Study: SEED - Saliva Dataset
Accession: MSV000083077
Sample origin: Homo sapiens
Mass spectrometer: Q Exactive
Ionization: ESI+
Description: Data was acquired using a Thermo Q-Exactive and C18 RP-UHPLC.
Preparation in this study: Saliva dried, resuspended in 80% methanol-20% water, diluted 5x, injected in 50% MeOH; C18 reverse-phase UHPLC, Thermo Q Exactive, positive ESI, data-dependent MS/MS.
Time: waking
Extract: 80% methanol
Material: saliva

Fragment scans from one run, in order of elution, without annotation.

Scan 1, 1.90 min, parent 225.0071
Ion m/z = 56.9653, 70.0656, 86.0963, 91.9107, 151.0406, 165.0550, 203.0457, 225.0068
I(rel) = 100, 73, 52, 58, 41, 67, 49, 61

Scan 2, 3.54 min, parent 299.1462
Ion m/z = 110.0714, 167.8676, 299.1465
I(rel) = 12, 8, 100

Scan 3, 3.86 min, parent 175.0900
Ion m/z = 59.0494, 61.8983, 88.0220, 91.0542, 119.0487, 134.0610, 147.0922, 151.9379, 169.9016, 175.0869
I(rel) = 3, 3, 5, 4, 3, 3, 4, 6, 3, 100

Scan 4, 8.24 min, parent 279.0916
Ion m/z = 67.0542, 82.0209, 83.0855, 84.0228, 168.9000, 204.0426, 219.0574, 231.2591, 279.0931
I(rel) = 6, 7, 7, 7, 7, 14, 11, 7, 100

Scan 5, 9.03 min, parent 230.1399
Ion m/z = 58.0657, 148.0869, 172.0870, 230.1415
I(rel) = 6, 14, 9, 100

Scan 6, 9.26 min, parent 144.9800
Ion m/z = 62.9295, 103.9556, 121.9662, 144.9821
I(rel) = 17, 11, 100, 6

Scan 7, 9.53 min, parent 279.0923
Ion m/z = 108.0442, 204.0439, 219.0572, 264.7586, 279.0931
I(rel) = 7, 11, 15, 6, 100
